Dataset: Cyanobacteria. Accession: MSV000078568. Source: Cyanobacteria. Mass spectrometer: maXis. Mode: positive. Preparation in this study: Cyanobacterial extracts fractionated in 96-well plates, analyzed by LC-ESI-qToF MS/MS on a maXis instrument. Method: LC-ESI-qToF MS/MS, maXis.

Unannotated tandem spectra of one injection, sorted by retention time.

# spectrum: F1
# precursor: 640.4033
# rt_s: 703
[640.4083,10000]|[226.9466,2618]|[569.3099,2042]|[570.3191,1963]|[637.3823,1675]|
[122.0993,1413]|[469.9326,1413]|[197.9786,1387]|[200.9527,1362]|[285.0075,1309]|
[483.9374,1282]|[570.5173,1256]|[619.3768,1231]|[165.0048,1204]|[333.9508,1204]|
[283.2654,1178]|[232.9807,1152]|[297.0780,1152]|[568.5760,1152]|[371.2062,1125]|
[472.8929,1125]|[606.9030,1125]|[527.8024,1100]|[595.5903,1100]|[365.0465,1073]|
[504.9542,1073]|[574.5478,1047]|[596.5573,1047]|[230.1066,1021]|[270.3066,1021]|
[311.2923,1021]|[508.9561,1021]|[513.2624,1021]|[592.2947,1021]|[638.4570,1021]|
[171.0574,995]

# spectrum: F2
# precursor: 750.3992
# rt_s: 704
[709.3814,10000]|[711.3806,6226]|[710.3845,4019]|[712.3820,1899]|[713.3799,428]|
[693.3470,366]|[694.3544,271]|[747.8508,242]|[746.8469,210]|[750.4057,193]|
[226.9484,171]|[695.3514,151]|[653.3134,126]|[696.3465,102]|[683.4329,100]

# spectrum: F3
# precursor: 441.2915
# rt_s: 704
[441.2952,10000]|[439.5037,3306]|[438.5050,2578]|[127.0319,812]|[304.9796,784]|
[275.1646,755]|[312.1671,726]|[397.1967,726]|[437.8628,712]|[306.8970,684]|
[307.2702,684]|[181.0843,670]|[439.3717,641]|[226.9471,627]|[228.2323,570]|
[383.1655,570]|[176.1420,527]|[209.0310,527]|[377.0886,513]|[398.2287,513]|
[213.0646,499]|[439.2402,442]|[438.2465,413]

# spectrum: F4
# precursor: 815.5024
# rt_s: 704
[815.5114,10000]|[226.9486,2681]|[430.9159,1700]|[447.9112,1360]|[494.5647,1120]|
[677.0759,1020]|[150.1259,1000]|[292.2774,1000]|[321.8770,960]|[271.1513,940]|
[455.3132,940]|[218.9236,920]|[264.9178,920]|[508.9333,920]|[736.4802,920]|
[318.9768,900]|[495.5662,900]|[566.8904,900]|[293.2071,880]|[158.9598,860]|
[197.9757,860]|[383.1461,860]|[711.8164,860]|[771.3668,860]|[812.5838,840]|
[771.0074,820]|[177.0572,800]|[269.9662,800]|[478.9366,800]|[561.3752,800]|
[608.8897,800]|[200.9553,780]|[599.5016,780]|[813.6844,780]|[219.7962,760]|
[609.8727,760]

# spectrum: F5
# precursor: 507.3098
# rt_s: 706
[282.3083,10000]|[437.2350,6268]|[505.5258,5724]|[504.5178,5665]|[505.3437,4941]|
[286.3105,4518]|[441.2940,4459]|[255.2940,4400]|[496.2867,3616]|[505.4270,3616]|
[439.2134,3554]|[459.2137,3554]|[492.5572,3554]|[283.3325,3193]|[504.3251,3193]|
[437.3330,3072]|[269.2107,3013]|[227.0906,2892]|[270.3198,2772]|[339.1237,2772]|
[464.2428,2772]|[285.2890,2651]|[301.1736,2651]|[438.2325,2651]|[454.2129,2651]|
[158.9605,2592]|[300.9594,2592]|[257.2727,2531]|[505.3283,2531]|[226.9518,2470]|
[265.9561,2470]|[274.8669,2470]|[440.9826,2470]|[442.3253,2470]|[324.3592,2410]|
[492.0348,2410]

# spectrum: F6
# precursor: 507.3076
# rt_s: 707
[437.2307,10000]|[254.2838,9421]|[441.2949,7465]|[505.3376,6813]|[492.5536,5872]|
[282.3191,5725]|[438.2428,5582]|[492.5854,4857]|[504.4125,4059]|[257.2827,3842]|
[280.2790,3842]|[442.2590,3842]|[279.1904,3696]|[441.2563,3551]|[304.8882,3480]|
[496.8063,3480]|[125.9640,3407]|[258.2734,3407]|[458.2736,3407]|[215.0767,3333]|
[482.3224,3333]|[367.1558,3262]|[430.9430,3262]|[256.2543,3189]|[284.2921,3189]|
[442.1208,3189]|[254.2460,3117]|[286.3122,3117]|[502.7465,3117]|[505.3093,3117]|
[505.5204,3117]|[199.1675,3044]|[338.1389,3044]|[368.0717,2973]

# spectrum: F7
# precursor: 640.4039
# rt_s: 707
[640.4114,10000]|[569.3038,3966]|[485.3037,1622]|[299.1980,1561]|[300.9944,1561]|
[527.3125,1561]|[138.9953,1502]|[637.8694,1471]|[392.1982,1442]|[283.2692,1411]|
[595.5409,1411]|[166.0135,1382]|[170.1862,1382]|[197.9719,1382]|[217.0427,1352]|
[421.2226,1352]|[200.9524,1321]|[213.9165,1292]|[430.8958,1292]|[158.9557,1231]|
[265.9625,1231]|[297.0090,1231]|[421.1531,1201]|[446.1771,1201]|[523.0659,1201]|
[215.0884,1171]|[591.3855,1142]|[592.3104,1142]|[163.1537,1111]|[297.3418,1111]|
[440.1644,1111]|[520.5880,1111]|[305.1454,1081]|[437.1366,1081]|[593.6093,1081]|
[636.9197,1081]

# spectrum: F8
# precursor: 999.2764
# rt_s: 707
[371.1020,10000]|[226.9526,9849]|[355.0702,9849]|[357.0647,8940]|[445.1197,8560]|
[281.0514,7271]|[429.0773,7271]|[266.9963,6138]|[455.2831,5908]|[216.9210,5532]|
[494.5699,5532]|[634.8687,5454]|[223.0615,5381]|[498.9008,5303]|[372.0997,4622]|
[362.9306,4546]|[999.2734,4470]|[401.9308,4243]|[341.0151,4167]|[523.2753,4092]|
[282.0445,4016]|[974.8177,4016]|[375.0966,3865]|[381.0409,3865]|[519.1346,3789]|
[352.1413,3711]|[356.0712,3711]|[227.9526,3635]|[359.0205,3635]|[178.7960,3560]|
[433.8484,3484]|[283.0548,3333]|[326.3091,3333]|[361.0866,3333]|[676.7455,3333]|
[784.7682,3333]

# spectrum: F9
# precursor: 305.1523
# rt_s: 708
[303.1100,10000]|[303.1374,6218]|[174.1460,4073]|[303.2332,3332]|[90.9722,3184]|
[130.0104,3036]|[303.1741,2961]|[128.9505,2814]

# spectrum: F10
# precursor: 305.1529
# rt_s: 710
[305.1561,10000]|[303.1404,687]|[303.1052,581]|[303.0597,449]|[259.1443,370]|
[232.1247,335]|[236.9866,308]

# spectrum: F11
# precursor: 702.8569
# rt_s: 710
[226.9503,10000]|[430.9158,5933]|[362.9249,4863]|[289.0968,3323]|[345.1577,3137]|
[158.9626,2710]|[498.8983,2211]|[361.1282,1926]|[147.1134,1854]|[566.8853,1569]|
[639.3990,1241]|[634.8673,1013]|[401.2254,942]|[158.9910,842]|[569.3127,828]|
[570.3115,828]|[431.9159,784]|[301.0844,770]|[161.0404,756]|[399.1865,714]|
[402.2296,714]|[401.9182,699]|[495.8667,699]|[174.9395,685]|[189.1637,685]|
[291.0945,670]|[634.4512,656]|[129.9878,642]|[229.9585,642]|[362.9957,642]|
[393.2083,642]|[362.1543,627]|[417.1931,627]|[494.9054,627]|[275.1184,613]|
[477.2438,613]

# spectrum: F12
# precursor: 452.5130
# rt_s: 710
[452.5165,10000]|[450.2087,729]|[315.1881,629]|[149.0208,529]|[242.2873,500]|
[449.3024,490]|[229.2679,479]|[199.2239,470]|[226.2551,450]|[373.8836,450]|
[447.3680,450]|[244.7989,430]|[315.1599,430]|[449.7328,420]|[212.2432,399]|
[448.7331,390]|[228.2684,380]|[388.4158,380]|[419.2603,380]|[162.0168,370]|
[258.2768,370]|[426.3240,370]|[261.1507,359]|[364.1456,350]

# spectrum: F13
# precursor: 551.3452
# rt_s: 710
[492.5515,10000]|[548.5716,8384]|[481.2616,8101]|[482.2589,6762]|[549.5829,6480]|
[280.3026,5566]|[226.9500,5495]|[549.3251,4649]|[464.5175,4227]|[254.2850,4015]|
[493.6044,4015]|[177.1102,3735]|[325.0655,3593]|[481.3267,3523]|[228.1060,3452]|
[328.2501,3381]|[296.9921,3311]|[470.2215,3169]|[127.0386,3101]|[301.9277,3101]|
[353.2368,3101]|[503.2351,3101]|[282.3103,3030]|[498.2496,3030]|[510.5646,3030]|
[521.5931,3030]|[268.2683,2959]|[524.3600,2959]|[331.1775,2889]|[504.4978,2889]|
[510.4792,2889]|[283.3130,2818]|[298.3382,2818]|[548.8593,2818]|[549.5134,2818]|
[333.1436,2747]

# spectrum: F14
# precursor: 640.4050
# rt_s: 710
[640.4068,10000]|[265.9522,2231]|[226.9501,2069]|[371.1600,1908]|[570.3108,1747]|
[522.5840,1585]|[638.4276,1504]|[608.3893,1478]|[551.3615,1397]|[294.9479,1371]|
[158.9593,1317]|[569.3023,1317]|[436.2192,1263]|[637.4829,1263]|[473.1133,1236]|
[297.2769,1210]|[191.0858,1183]|[365.2098,1183]|[252.8739,1155]|[391.8123,1155]|
[603.8175,1155]|[216.0939,1129]|[523.2166,1102]|[555.2520,1102]|[315.1917,1075]|
[437.9419,1075]|[635.6299,1048]|[135.0117,1021]|[229.0720,1021]|[459.2715,1021]|
[620.6650,1021]|[401.9330,994]|[414.2626,994]|[524.8340,994]|[638.5960,994]|
[213.9982,967]

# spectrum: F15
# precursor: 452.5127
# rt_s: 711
[452.5169,10000]|[450.2437,607]|[204.9587,562]|[404.1920,562]|[385.0606,528]|
[446.2523,517]|[226.9711,506]|[319.2429,506]|[450.1964,483]|[309.1951,472]|
[243.2873,450]|[369.2483,450]|[393.2213,450]|[131.0356,427]|[351.3645,427]|
[111.0050,416]|[226.9378,416]|[385.0177,404]|[226.2696,393]|[328.3505,393]

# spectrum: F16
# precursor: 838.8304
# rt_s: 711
[226.9494,10000]|[430.9087,5728]|[566.8942,2974]|[634.8701,2441]|[362.9237,2191]|
[702.8630,1753]|[363.9297,1283]|[771.4875,1080]|[158.9613,1033]|[294.9378,1002]|
[703.8737,986]|[836.8735,908]|[226.9917,876]|[537.9011,876]|[262.9610,845]|
[752.9143,845]|[835.5123,814]|[379.9263,798]|[431.9142,767]|[129.9874,735]|
[302.2143,735]|[227.9542,688]|[237.1455,688]|[725.8174,688]|[325.8882,673]|
[406.3357,673]|[419.3859,673]|[498.8980,673]|[519.9428,673]|[806.0586,673]|
[173.0777,657]|[469.9076,657]|[585.1575,657]|[321.1733,641]|[493.3471,641]|
[434.8311,626]

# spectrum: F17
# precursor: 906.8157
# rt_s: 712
[226.9495,10000]|[362.9182,3638]|[494.5686,2300]|[702.8602,2300]|[634.8712,2284]|
[770.8539,2111]|[566.8902,2063]|[903.5623,1921]|[430.9099,1858]|[904.5812,1858]|
[294.9375,1812]|[158.9617,1055]|[300.9768,1039]|[606.2985,1024]|[904.7310,1024]|
[498.9029,961]|[510.6131,945]|[287.0231,834]|[310.1373,803]|[536.8153,803]|
[134.9999,787]|[212.1124,771]|[442.8657,771]|[839.5070,771]|[904.5720,756]|
[221.0813,724]|[575.2813,724]|[632.9069,724]|[227.9489,693]|[353.3147,693]|
[466.9720,693]|[676.8468,693]|[283.2589,677]|[321.9871,677]|[567.8866,662]|
[678.7174,646]

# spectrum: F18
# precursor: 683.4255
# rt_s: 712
[683.4327,10000]|[429.0862,4243]|[341.0139,3716]|[355.0704,2820]|[221.0799,2766]|
[147.0628,2029]|[281.0524,1963]|[430.0881,1740]|[285.0026,1542]|[681.4131,1489]|
[343.0152,1476]|[207.0290,1462]|[226.9490,1423]|[158.9620,1160]|[149.0497,1094]|
[266.9984,1067]|[342.0188,988]|[227.0307,975]|[431.0805,962]|[299.0703,948]|
[381.1336,936]|[400.9921,909]|[681.6016,883]|[668.1857,856]|[344.0199,817]|
[149.0667,804]|[359.0247,790]|[361.0198,790]|[356.0709,778]|[311.9275,764]|
[680.6506,764]|[325.0352,751]|[494.5587,751]|[651.9047,751]|[265.0340,738]|
[621.7155,672]

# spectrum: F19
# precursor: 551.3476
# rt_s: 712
[551.3528,10000]|[254.2797,2480]|[481.2625,2341]|[492.5548,2281]|[548.5681,2004]|
[226.9505,1825]|[191.1900,1250]|[270.3104,1250]|[296.2922,1250]|[229.0565,1131]|
[549.4624,1111]|[549.3973,1071]|[127.0361,992]|[345.1357,992]|[549.2979,992]|
[171.0595,952]|[293.2574,912]|[156.0729,893]|[482.2605,893]|[548.3408,893]|
[198.9707,873]|[548.8442,873]|[240.2606,853]|[284.3004,853]|[381.1454,853]|
[427.2237,833]|[401.1925,814]|[416.2492,814]|[548.3734,814]|[155.0699,793]|
[158.9592,793]|[226.2516,793]|[393.0773,793]|[134.9999,774]|[317.1624,774]|
[361.1506,774]

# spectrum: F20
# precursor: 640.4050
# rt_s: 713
[640.4126,10000]|[226.9460,4515]|[569.3049,4426]|[638.4073,3319]|[122.0959,3187]|
[401.9423,2920]|[637.3885,2877]|[638.5945,2831]|[275.1079,2390]|[360.8783,2124]|
[141.0512,2080]|[310.3581,2080]|[347.1723,2080]|[413.2213,2080]|[228.9481,2035]|
[300.9595,2035]|[130.1576,1992]|[243.9397,1992]|[591.3220,1992]|[107.0667,1948]|
[463.1732,1948]|[634.8561,1948]|[636.9340,1948]|[301.1875,1814]|[637.4461,1726]|
[159.9709,1682]|[372.1646,1682]|[199.0887,1638]|[371.1707,1638]|[568.8831,1638]|
[352.9032,1593]|[503.4691,1593]

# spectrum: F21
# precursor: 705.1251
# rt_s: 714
[226.9499,10000]|[705.1347,9932]|[430.9108,6733]|[498.9012,3967]|[702.4009,3118]|
[345.1618,2983]|[158.9635,2433]|[361.1387,2084]|[401.2201,2067]|[265.9633,1984]|
[495.2616,1967]|[639.4019,1816]|[289.0994,1750]|[551.3360,1616]|[362.9226,1383]|
[431.9124,1383]|[147.1167,1350]|[566.8868,1333]|[294.9339,1283]|[703.3662,1234]|
[569.3003,1216]|[256.9732,1117]|[701.5217,1000]|[233.1689,950]|[362.1504,950]|
[701.4012,900]|[227.8385,867]|[216.1816,850]|[620.9077,850]|[379.1436,783]|
[214.0972,767]|[233.0747,767]|[474.8204,750]|[701.4496,750]|[439.1897,733]|
[203.0316,717]

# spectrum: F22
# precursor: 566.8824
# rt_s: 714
[226.9489,10000]|[362.9240,9424]|[430.9114,5181]|[158.9628,4329]|[294.9375,2815]|
[498.9065,2324]|[564.6076,2239]|[284.2937,1876]|[565.3307,1450]|[363.9136,1343]|
[363.9243,1279]|[261.1217,1194]|[292.9651,1172]|[522.5537,1130]|[177.1101,1109]|
[309.1850,1109]|[563.3698,1109]|[391.1781,1088]|[462.5145,1088]|[184.8866,1066]|
[310.3726,1066]|[565.3716,1066]|[427.8663,1045]|[268.3014,1024]|[520.5742,1024]|
[226.7432,1002]|[152.0267,959]|[156.9820,959]|[159.9676,959]|[189.0825,959]|
[437.3671,959]|[240.2671,917]|[517.3372,917]|[231.1370,895]|[427.1914,895]|
[563.3290,895]

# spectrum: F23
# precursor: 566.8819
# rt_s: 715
[226.9477,10000]|[362.9256,8564]|[430.9142,5259]|[294.9370,3960]|[363.9307,2003]|
[158.9637,1514]|[565.2789,1116]|[565.3410,1116]|[564.6376,933]|[431.9361,917]|
[564.6046,902]|[290.1406,856]|[564.8553,826]|[133.0896,795]|[564.2925,795]|
[227.9614,765]|[296.3266,765]|[505.5482,765]|[520.5765,765]|[523.5710,765]|
[481.2692,750]|[549.3435,750]|[563.3269,750]|[285.3027,734]|[510.5504,734]|
[564.5345,734]|[242.2457,718]|[298.3481,718]|[284.2998,703]|[495.3254,703]|
[529.3205,703]|[564.4249,703]|[221.1405,688]|[265.9629,688]|[171.0622,673]|
[217.0983,673]

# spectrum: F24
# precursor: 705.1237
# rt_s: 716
[705.1288,10000]|[226.9509,8359]|[430.9114,7417]|[362.9245,3994]|[498.9045,2988]|
[566.8885,2507]|[703.4506,1826]|[431.9232,1749]|[401.9329,1703]|[702.8615,1471]|
[345.1594,1332]|[401.2175,1238]|[348.0965,1223]|[289.1036,1177]|[702.4631,1115]|
[158.9607,1083]|[361.1371,1068]|[265.9648,1006]|[482.3089,975]|[294.9298,929]|
[315.6790,929]|[418.2192,929]|[701.4083,929]|[129.9876,898]|[233.0319,898]|
[268.9530,867]|[501.9030,789]|[506.3003,789]|[149.0983,759]|[107.9728,728]|
[131.0835,728]|[369.9793,728]|[541.2610,696]|[568.8895,696]|[339.7877,681]|
[213.2328,666]

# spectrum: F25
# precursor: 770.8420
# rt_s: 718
[226.9505,10000]|[362.9227,3882]|[634.8727,3801]|[430.9133,2947]|[566.8871,1440]|
[294.9392,821]|[158.9630,810]|[498.9022,810]|[702.8748,686]|[701.3873,663]|
[767.4818,641]|[351.2117,619]|[766.5244,607]|[362.0289,596]|[768.5486,585]|
[363.9344,574]|[645.9223,529]|[500.9004,506]|[751.4518,506]|[135.0000,495]|
[639.4033,495]|[704.4482,495]|[767.7145,495]|[460.1928,484]|[226.7550,472]|
[469.9258,472]|[568.8929,472]|[122.0982,461]|[226.0752,461]|[372.9447,450]|
[321.8587,439]|[567.8961,428]|[293.2170,416]|[495.5514,416]|[521.5828,416]|
[702.5582,416]

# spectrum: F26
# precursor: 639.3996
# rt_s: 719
[639.4050,10000]|[226.9513,2522]|[569.3171,2102]|[637.3885,2000]|[637.5200,866]|
[597.5240,828]|[310.7126,777]|[432.9118,726]|[161.0149,688]|[122.0960,649]|
[229.9401,649]|[294.9543,649]|[363.9211,637]|[503.4650,624]|[184.1098,612]|
[457.2131,599]|[253.9794,586]|[430.9243,586]|[636.3820,586]|[214.1086,573]|
[403.1006,573]|[594.3803,573]|[158.9662,561]|[215.0795,561]|[367.1060,561]|
[496.6686,561]|[183.0580,548]|[281.2427,548]|[637.6027,548]|[149.1275,535]|
[311.1161,535]|[371.1749,535]|[506.9590,535]|[132.9909,522]|[135.0023,522]|
[203.1420,522]

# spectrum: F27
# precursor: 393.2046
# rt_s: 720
[393.2086,10000]|[226.9486,1521]|[158.9642,1052]|[391.1910,563]|[256.9603,479]|
[259.2818,479]|[325.1487,469]|[331.1445,451]|[322.9810,413]|[391.2487,413]|
[308.9608,404]|[360.1416,394]|[129.9852,366]|[149.1300,366]|[249.0710,357]|
[390.3752,357]|[390.1825,329]

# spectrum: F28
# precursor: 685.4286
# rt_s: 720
[685.4334,10000]|[683.4327,7583]|[226.9512,1827]|[341.0181,1820]|[355.0709,1151]|
[429.0861,878]|[359.0262,853]|[362.9244,789]|[221.0810,709]|[356.0674,684]|
[149.0400,620]|[494.5622,572]|[283.2758,555]|[683.5844,555]|[682.4018,547]|
[248.0574,467]|[431.0709,443]|[158.9628,435]|[412.8535,435]|[232.0880,427]|
[681.9677,427]|[266.9943,411]|[447.1191,411]|[176.0309,403]|[486.9229,403]|
[268.9922,386]|[458.9682,386]|[498.9067,378]|[682.6072,378]|[244.1948,370]|
[281.0473,370]|[209.0368,354]|[311.2601,354]|[150.0648,346]|[207.0299,346]|
[208.0227,346]

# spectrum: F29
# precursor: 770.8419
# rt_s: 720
[226.9504,10000]|[498.9034,3225]|[158.9634,3069]|[362.9229,3020]|[430.9174,2137]|
[634.8715,1510]|[566.8889,1401]|[265.9673,1365]|[702.8557,1135]|[294.9380,1039]|
[108.0799,991]|[767.5538,930]|[363.9251,785]|[252.8894,761]|[364.9432,737]|
[201.0765,640]|[537.9396,640]|[455.3339,628]|[444.3499,616]|[226.9949,604]|
[494.5648,555]|[703.3938,555]|[420.8140,544]|[109.0717,531]|[547.9869,531]|
[228.9482,519]|[351.1558,507]|[637.3113,507]|[669.4936,507]|[673.1086,507]|
[135.1156,495]|[159.9635,495]|[221.1258,495]|[453.1408,495]|[534.1306,495]|
[768.6533,495]

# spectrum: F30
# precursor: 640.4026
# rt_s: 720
[569.3165,10000]|[401.9506,9341]|[265.9594,7079]|[638.6687,6511]|[283.2725,5661]|
[636.4624,5566]|[135.0011,5189]|[507.7974,5189]|[562.1907,5189]|[553.3020,5096]|
[145.9893,5000]|[122.0990,4907]|[472.8992,4623]|[229.9522,4530]|[158.9622,4434]|
[520.5742,4434]|[171.0597,4341]|[570.2325,4341]|[218.0790,4246]|[585.3528,4246]|
[606.3725,4246]|[269.2469,4153]|[627.0225,4153]|[418.9787,4057]|[497.2724,4057]|
[422.4651,3962]|[474.9545,3962]|[226.9494,3869]|[180.1478,3773]|[301.2050,3773]|
[570.3055,3773]|[435.2672,3680]|[440.9539,3680]|[515.2565,3680]|[216.9195,3585]|
[437.2211,3492]

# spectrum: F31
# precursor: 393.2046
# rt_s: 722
[393.2075,10000]|[158.9618,555]|[159.0260,545]|[391.1812,476]|[305.1281,426]|
[285.3533,406]|[273.2231,396]|[150.0234,387]|[317.1698,357]|[390.3439,357]|
[191.0609,347]|[226.9462,327]|[391.1362,317]

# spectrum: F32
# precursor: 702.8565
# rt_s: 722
[430.9139,10000]|[226.9507,5928]|[362.9291,5361]|[663.4464,4248]|[495.2659,3899]|
[158.9645,3616]|[566.8839,3333]|[431.9142,3115]|[551.3262,2374]|[498.9028,2266]|
[634.8829,1830]|[439.2016,1699]|[401.2248,1677]|[607.3892,1482]|[700.3862,1438]|
[294.9391,1372]|[669.9626,1155]|[192.0995,1133]|[699.7359,1133]|[130.1237,1111]|
[345.0916,1111]|[701.1032,1046]|[698.2392,1024]|[315.0607,980]|[247.1993,959]|
[257.9344,959]|[432.9159,959]|[353.9813,937]|[636.8875,937]|[686.4401,937]|
[700.9821,937]|[586.4636,915]|[306.1999,893]|[700.6207,893]|[227.9676,872]|
[311.1725,872]

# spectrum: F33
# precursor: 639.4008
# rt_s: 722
[639.4048,10000]|[226.9475,1716]|[301.1775,1373]|[265.9634,1357]|[576.5429,1232]|
[569.3206,967]|[637.3873,905]|[177.1418,858]|[158.9622,811]|[405.3658,796]|
[196.1259,764]|[357.1564,749]|[636.6736,749]|[637.5060,749]|[430.9141,733]|
[431.9187,733]|[303.1045,718]|[363.9275,718]|[441.2048,718]|[283.2701,702]|
[391.1780,702]|[574.8380,702]|[636.4136,702]|[199.1647,671]|[171.0936,656]|
[282.2852,656]|[311.2905,656]|[311.3199,656]|[553.2741,656]|[570.3157,656]|
[591.6227,656]|[233.1171,640]|[272.1582,640]|[469.9334,640]|[591.3185,640]|
[122.0917,624]

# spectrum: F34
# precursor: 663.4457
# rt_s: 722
[495.2676,10000]|[663.4529,7773]|[439.2032,5674]|[496.2648,4236]|[226.9492,3887]|
[383.1393,2651]|[607.3934,2578]|[440.2029,2394]|[551.3347,1915]|[158.9640,1786]|
[552.3300,1234]|[608.3968,1142]|[441.2257,1068]|[235.1271,1031]|[263.1066,921]|
[627.8852,921]|[252.8702,884]|[133.0828,865]|[212.2460,865]|[406.8940,847]|
[494.5574,847]|[156.9844,829]|[327.0678,811]|[463.1700,811]|[505.6157,792]|
[661.3771,792]|[661.4492,792]|[527.9388,773]|[586.0684,773]|[311.2918,755]|
[456.8388,755]|[217.0926,737]|[420.2305,737]|[528.8813,737]|[385.1513,718]|
[524.9431,718]

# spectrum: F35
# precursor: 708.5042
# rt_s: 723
[495.2653,10000]|[708.5123,8125]|[663.4536,7358]|[551.3271,4985]|[496.2670,3621]|
[664.4566,3325]|[439.2025,2168]|[607.3902,1825]|[552.3300,1576]|[497.2703,925]|
[608.3894,850]|[440.2047,820]|[665.4577,723]|[383.1366,469]|[553.3375,407]|
[609.3979,368]|[441.2084,247]|[554.3389,232]|[226.9518,183]|[613.4460,157]|
[158.9614,146]|[706.1363,146]|[666.4529,144]|[242.8810,136]|[404.9149,133]|
[496.5934,129]|[632.4269,129]|[551.4311,123]|[555.3500,116]|[308.1289,114]|
[363.1720,114]|[497.6831,110]|[301.0289,108]|[495.7196,108]|[497.8731,108]|
[185.0238,103]

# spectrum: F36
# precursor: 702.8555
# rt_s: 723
[226.9497,10000]|[495.2653,8442]|[430.9137,7915]|[663.4523,6089]|[551.3267,4932]|
[362.9236,4692]|[498.8994,3342]|[566.8845,2563]|[158.9630,2534]|[439.2009,1844]|
[607.3885,1484]|[294.9375,1274]|[634.8835,1064]|[431.9261,1035]|[550.6648,914]|
[363.1736,884]|[682.1187,870]|[551.5666,840]|[401.9254,809]|[251.0571,795]|
[579.2990,779]|[252.8769,765]|[338.2377,765]|[565.2437,765]|[698.9697,765]|
[440.9707,750]|[227.9544,720]|[700.9767,720]|[438.3665,704]|[667.7748,704]|
[400.2009,690]|[90.9739,674]|[340.1769,674]|[497.3299,674]|[575.2294,674]|
[673.4135,674]

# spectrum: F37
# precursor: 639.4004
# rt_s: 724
[639.4048,10000]|[363.9277,892]|[637.3636,743]|[569.3118,732]|[287.1574,669]|
[637.4067,669]|[600.8744,648]|[554.2982,626]|[376.1292,616]|[497.2751,616]|
[637.5294,594]|[447.2063,552]|[184.8906,541]|[162.8939,520]|[265.9558,499]|
[401.9415,467]|[493.2974,467]|[575.4567,467]|[637.6412,467]|[270.9668,457]|
[515.9103,457]|[145.0621,446]|[183.1114,446]|[226.9463,446]|[227.9579,446]|
[231.1332,446]|[240.0966,446]|[431.9131,446]|[489.0671,446]|[243.1223,435]|
[313.0633,435]|[369.0793,435]|[283.2548,424]|[513.2723,424]|[327.1463,414]|
[571.3484,414]

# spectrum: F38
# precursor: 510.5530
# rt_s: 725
[508.5414,10000]|[510.5537,6792]|[507.3199,3303]|[256.2632,2078]|[508.3251,1736]|
[507.7990,1613]|[284.2965,1085]|[142.0479,790]|[270.3152,790]|[453.7795,760]|
[270.9504,713]|[283.2449,713]|[197.9777,698]|[254.2804,682]|[282.3186,682]|
[283.3152,667]|[435.2162,667]|[441.2768,651]|[441.3163,651]|[242.9175,635]|
[417.2479,635]|[493.5388,635]|[376.8630,620]|[441.7638,620]|[304.9727,605]|
[339.3761,605]|[298.3370,589]|[383.1913,589]|[467.3797,589]|[380.4339,574]|
[463.3094,574]|[492.5498,558]|[467.2377,543]|[422.2226,496]

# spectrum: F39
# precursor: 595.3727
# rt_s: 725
[595.3770,10000]|[526.2950,1893]|[525.2842,1827]|[226.9505,1594]|[158.9655,1545]|
[593.3867,1445]|[593.3380,997]|[547.2775,947]|[507.2893,864]|[470.2326,781]|
[581.1765,781]|[141.0533,764]|[255.9746,764]|[199.0927,731]|[230.1146,731]|
[456.3015,731]|[498.9054,731]|[530.3134,731]|[572.4813,731]|[272.2559,714]|
[283.3052,714]|[282.3035,698]|[309.2329,698]|[320.8624,698]|[312.3171,681]|
[390.1343,665]|[430.9044,665]|[492.5904,665]|[527.2925,665]|[451.2688,648]|
[494.5625,648]|[521.5814,648]|[593.5783,648]|[575.3517,631]|[296.3293,615]|
[354.8945,615]

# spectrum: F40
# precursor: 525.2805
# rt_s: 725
[525.2845,10000]|[522.5933,5967]|[523.6019,3035]|[519.0117,1220]|[455.2775,1085]|
[256.9627,898]|[183.0171,847]|[304.8907,831]|[361.1309,814]|[523.2510,814]|
[226.9459,763]|[306.1257,746]|[362.9302,746]|[522.3011,729]|[523.3033,729]|
[509.2367,712]|[523.2108,712]|[444.2480,695]|[294.9296,678]|[353.1082,678]|
[111.0404,661]|[184.8883,661]|[320.8695,644]|[454.2121,644]|[123.0410,627]|
[270.3127,627]|[298.3233,627]|[357.1779,627]|[438.1318,627]|[522.3464,627]|
[456.3185,610]|[505.3098,610]|[158.9639,593]|[282.3077,593]|[329.2412,593]|
[341.1861,593]
